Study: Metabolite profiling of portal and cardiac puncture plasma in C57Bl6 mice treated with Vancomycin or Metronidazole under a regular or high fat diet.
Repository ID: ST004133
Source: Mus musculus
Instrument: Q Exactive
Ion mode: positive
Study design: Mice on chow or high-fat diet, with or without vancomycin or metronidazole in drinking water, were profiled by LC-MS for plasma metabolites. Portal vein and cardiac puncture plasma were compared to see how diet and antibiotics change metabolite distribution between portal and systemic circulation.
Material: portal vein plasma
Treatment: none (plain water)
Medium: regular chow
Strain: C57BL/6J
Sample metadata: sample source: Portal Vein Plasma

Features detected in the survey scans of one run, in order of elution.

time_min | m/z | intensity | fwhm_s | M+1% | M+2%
6.08 | 135.101 | 2.9e5 | 9 | - | -
6.08 | 387.900 | 2.7e5 | 2 | - | -
6.08 | 319.220 | 2.0e5 | 3 | - | -
6.08 | 302.212 | 1.1e6 | 3 | 25 | -
6.08 | 413.117 | 2.9e5 | 2 | - | -
6.08 | 223.987 | 2.3e5 | 7 | - | -
6.08 | 637.461 | 2.2e5 | 2 | - | -
6.08 | 100.075 | 2.2e5 | 7 | - | -
6.09 | 163.132 | 6.5e5 | 68 | - | -
6.09 | 140.070 | 4.4e5 | 3 | - | -
6.09 | 276.168 | 3.4e5 | 3 | - | -
6.09 | 240.179 | 2.7e5 | 8 | - | -
6.09 | 544.378 | 2.3e5 | 3 | - | -
6.10 | 183.091 | 2.8e5 | 3 | - | -
6.10 | 250.078 | 1.7e6 | 4 | 11 | -
6.11 | 432.277 | 1.3e6 | 5 | 22 | -
6.11 | 300.197 | 1.5e6 | 3 | 18 | 4
6.11 | 202.052 | 6.5e5 | 3 | 10 | -
6.12 | 146.979 | 1.4e6 | 21 | - | -
6.12 | 430.226 | 6.7e5 | 3 | - | -
6.12 | 171.185 | 3.2e5 | 35 | - | -
6.12 | 228.096 | 9.0e5 | 5 | 10 | -
6.12 | 274.089 | 5.0e5 | 3 | 14 | -
6.12 | 139.122 | 3.0e5 | 24 | - | -
6.13 | 455.185 | 2.2e6 | 3 | 20 | -
6.13 | 628.323 | 8.8e5 | 5 | 36 | 8
6.13 | 118.085 | 6.4e5 | 4 | 7 | -
6.13 | 254.210 | 1.7e6 | 3 | 16 | -
6.13 | 300.287 | 3.2e5 | 5 | 23 | -
6.13 | 477.167 | 1.9e5 | 3 | 25 | -
6.14 | 102.127 | 9.3e5 | 6 | - | -
6.14 | 173.106 | 7.5e5 | 3 | 14 | -
6.14 | 516.298 | 1.0e6 | 7 | - | -
6.14 | 201.112 | 4.3e5 | 3 | 15 | -
6.14 | 173.077 | 3.0e5 | 4 | - | -
6.15 | 224.110 | 2.9e5 | 3 | - | -
6.15 | 245.087 | 2.4e5 | 3 | - | -
6.16 | 124.086 | 4.5e5 | 10 | - | -
6.16 | 517.302 | 2.8e5 | 5 | 24 | -
6.16 | 87.055 | 2.3e5 | 7 | - | -
6.16 | 223.106 | 2.4e6 | 4 | - | -
6.16 | 203.052 | 1.2e6 | 1 | - | -
6.16 | 171.148 | 5.4e5 | 71 | - | -
6.16 | 101.070 | 4.9e5 | 8 | - | -
6.16 | 199.062 | 4.8e5 | 2 | - | -
6.16 | 221.044 | 4.2e5 | 2 | - | -
6.16 | 364.118 | 3.5e5 | 1 | - | -
6.16 | 217.117 | 3.4e5 | 1 | - | -
6.16 | 162.075 | 3.4e5 | 2 | - | -
6.16 | 342.136 | 3.0e5 | 1 | - | -
6.16 | 579.212 | 2.5e5 | 3 | 25 | 46
6.16 | 132.076 | 2.4e5 | 1 | - | -
6.16 | 206.080 | 2.0e5 | 4 | 17 | -
6.16 | 120.065 | 1.9e5 | 2 | - | -
6.17 | 264.078 | 1.2e6 | 3 | 13 | 6
6.17 | 86.059 | 7.3e5 | 3 | 4 | -
6.17 | 124.075 | 3.8e5 | 3 | - | -
6.17 | 280.073 | 2.2e5 | 2 | - | -
6.17 | 132.047 | 1.9e5 | 2 | - | -
6.17 | 525.030 | 2.2e5 | 6 | 69 | -
6.18 | 344.124 | 2.0e5 | 2 | - | -
6.18 | 365.103 | 6.5e5 | 3 | - | -
6.18 | 114.091 | 2.2e5 | 7 | - | -
6.19 | 232.062 | 2.4e6 | 3 | - | -
6.19 | 274.181 | 7.5e5 | 3 | - | -
6.19 | 660.457 | 3.0e5 | 1 | - | -
6.20 | 144.981 | 2.5e6 | 22 | - | -
6.20 | 343.121 | 2.2e6 | 3 | - | -
6.20 | 474.202 | 1.5e6 | 2 | 23 | -
6.20 | 277.087 | 1.4e6 | 3 | - | -
6.20 | 354.135 | 7.2e5 | 2 | - | -
6.20 | 253.116 | 6.2e5 | 3 | - | -
6.20 | 204.003 | 1.2e6 | 2 | - | -
6.20 | 247.079 | 5.6e5 | 1 | - | -
6.20 | 77.037 | 8.7e5 | 2 | - | -
6.22 | 78.045 | 1.9e6 | 4 | - | -
6.22 | 77.037 | 1.6e6 | 3 | - | -
6.24 | 144.080 | 2.5e6 | 4 | - | -
6.24 | 160.135 | 9.1e5 | 3 | - | -
6.25 | 640.316 | 2.6e6 | 2 | - | -
6.25 | 160.076 | 2.4e6 | 3 | - | -
6.25 | 120.056 | 1.2e6 | 3 | - | -
6.26 | 91.053 | 1.8e6 | 2 | - | -
6.26 | 123.060 | 1.6e6 | 5 | - | -
6.26 | 188.021 | 1.3e6 | 4 | - | -
6.26 | 208.042 | 2.3e6 | 4 | - | -
6.26 | 144.981 | 1.1e6 | 8 | - | -
6.27 | 246.071 | 1.4e6 | 2 | - | -
6.27 | 160.079 | 2.5e6 | 3 | - | -
6.28 | 265.080 | 2.7e6 | 2 | - | -
6.28 | 194.036 | 1.8e6 | 3 | - | -
6.28 | 211.062 | 3.0e6 | 3 | - | -
6.28 | 579.089 | 2.8e6 | 2 | - | -
6.28 | 704.100 | 1.8e6 | 2 | - | -
6.28 | 331.065 | 1.2e6 | 4 | - | -
6.28 | 454.075 | 1.7e6 | 1 | - | -
6.28 | 398.030 | 9.1e5 | 4 | - | -
6.30 | 387.081 | 7.6e5 | 1 | - | -
6.30 | 222.094 | 6.3e5 | 2 | - | -
6.31 | 108.011 | 1.2e6 | 2 | - | -
6.31 | 103.053 | 9.2e5 | 2 | - | -
6.31 | 127.021 | 7.6e5 | 2 | - | -
6.31 | 149.999 | 4.6e5 | 2 | - | -
6.31 | 167.047 | 9.0e5 | 2 | - | -
6.31 | 319.108 | 4.8e5 | 2 | - | -
6.31 | 80.024 | 4.8e5 | 10 | - | -
6.31 | 204.083 | 3.5e5 | 1 | - | -
6.32 | 219.075 | 1.2e6 | 3 | - | -
6.32 | 130.158 | 9.6e5 | 7 | - | -
6.32 | 171.148 | 6.3e5 | 17 | - | -
6.32 | 81.017 | 8.6e5 | 18 | - | -
6.32 | 198.184 | 5.2e5 | 18 | - | -
6.32 | 237.085 | 3.1e5 | 2 | - | -
6.32 | 230.063 | 2.6e5 | 5 | - | -
6.32 | 143.048 | 2.5e5 | 2 | - | -
6.32 | 169.985 | 8.3e5 | 3 | - | -
6.32 | 286.272 | 5.5e5 | 2 | - | -
6.32 | 124.086 | 5.0e5 | 11 | - | -
6.32 | 153.109 | 4.8e5 | 2 | - | -
6.32 | 139.122 | 3.2e5 | 6 | - | -
6.32 | 204.007 | 2.3e5 | 2 | - | -
6.33 | 502.290 | 2.0e6 | 3 | 29 | -
6.33 | 331.121 | 4.4e5 | 2 | - | -
6.33 | 467.294 | 4.2e5 | 3 | - | -
6.33 | 132.101 | 3.0e5 | 1 | - | -
6.33 | 457.310 | 2.8e5 | 3 | - | -
6.33 | 240.179 | 2.6e5 | 4 | - | -
6.33 | 195.122 | 1.0e6 | 11 | - | -
6.33 | 87.055 | 2.5e5 | 1 | - | -
6.33 | 388.129 | 2.1e5 | 2 | - | -
6.34 | 199.041 | 3.1e5 | 3 | - | -
6.34 | 204.069 | 2.1e5 | 3 | - | -
6.34 | 257.093 | 5.5e5 | 3 | - | -
6.34 | 83.060 | 5.0e5 | 6 | - | -
6.34 | 141.065 | 2.7e5 | 3 | - | -
6.34 | 145.169 | 2.5e5 | 4 | - | -
6.34 | 100.111 | 2.1e5 | 3 | - | -
6.35 | 173.164 | 1.1e6 | 3 | - | -
6.35 | 510.352 | 2.4e5 | 3 | - | -
6.35 | 504.305 | 2.3e5 | 2 | - | -
6.35 | 360.147 | 2.2e5 | 3 | - | -
6.35 | 451.087 | 2.2e5 | 1 | - | -
6.35 | 220.107 | 2.1e5 | 2 | - | -
6.35 | 327.065 | 9.1e5 | 4 | - | -
6.35 | 438.294 | 5.2e5 | 3 | - | -
6.35 | 142.158 | 2.0e5 | 2 | - | -
6.36 | 259.073 | 2.6e5 | 3 | - | -
6.36 | 143.081 | 2.5e5 | 2 | - | -
6.36 | 481.309 | 2.2e5 | 3 | - | -
6.36 | 423.268 | 1.8e6 | 3 | 21 | -
6.36 | 476.303 | 1.3e6 | 4 | 25 | -
6.36 | 151.096 | 5.5e5 | 17 | - | -
6.36 | 132.101 | 4.3e5 | 2 | - | -
6.36 | 605.918 | 3.0e5 | 3 | - | -
6.36 | 548.271 | 2.1e5 | 3 | - | -
6.36 | 508.337 | 2.0e5 | 2 | - | -
6.36 | 123.091 | 2.0e5 | 3 | - | -
6.37 | 349.119 | 4.6e5 | 3 | - | -
6.37 | 183.067 | 3.9e5 | 3 | - | -
6.37 | 255.078 | 3.7e5 | 3 | - | -
6.38 | 173.070 | 4.6e5 | 3 | - | -
6.38 | 455.331 | 3.7e5 | 3 | 18 | -
6.38 | 266.083 | 2.0e5 | 3 | - | -
6.38 | 191.080 | 1.8e6 | 3 | 11 | -
6.38 | 204.039 | 1.6e6 | 6 | - | -
6.38 | 103.053 | 4.1e5 | 4 | - | -
6.38 | 472.187 | 3.1e5 | 2 | - | -
6.38 | 190.085 | 2.3e5 | 2 | - | -
6.38 | 481.259 | 2.2e5 | 1 | - | -
6.38 | 406.095 | 2.0e5 | 3 | - | -
6.39 | 207.111 | 8.1e5 | 3 | 9 | -
6.39 | 100.075 | 2.6e5 | 8 | - | -
6.39 | 176.089 | 7.3e5 | 3 | - | -
6.39 | 192.088 | 3.4e5 | 2 | - | -
6.40 | 560.323 | 1.5e6 | 6 | 25 | 6
6.40 | 626.122 | 6.9e5 | 4 | - | -
6.40 | 296.093 | 5.7e5 | 3 | - | -
6.40 | 579.190 | 4.4e5 | 2 | - | -
6.40 | 143.153 | 2.8e5 | 5 | - | -
6.40 | 121.064 | 1.2e6 | 3 | 12 | -
6.40 | 281.111 | 8.6e5 | 3 | 21 | -
6.40 | 205.047 | 7.3e5 | 3 | - | -
6.40 | 504.304 | 5.6e5 | 3 | 33 | -
6.40 | 138.090 | 5.4e5 | 4 | - | -
6.40 | 121.087 | 5.1e5 | 2 | - | -
6.40 | 565.279 | 4.8e5 | 5 | 30 | -
6.40 | 135.101 | 2.7e5 | 10 | - | -
6.40 | 256.174 | 2.4e5 | 2 | - | -
6.40 | 102.102 | 2.2e5 | 2 | - | -
6.40 | 229.099 | 2.0e5 | 2 | - | -
6.40 | 502.290 | 2.2e6 | 3 | 30 | -
6.40 | 193.096 | 4.0e5 | 4 | - | -
6.41 | 203.051 | 8.2e5 | 4 | - | -
6.41 | 128.081 | 3.6e5 | 1 | - | -
6.41 | 220.062 | 2.9e5 | 4 | - | -
6.41 | 615.131 | 2.2e5 | 3 | 96 | -
6.41 | 683.364 | 2.0e5 | 2 | - | -
6.41 | 425.078 | 2.1e6 | 5 | 21 | 13
6.41 | 104.061 | 1.0e6 | 5 | - | -
6.41 | 235.069 | 2.2e5 | 4 | - | -
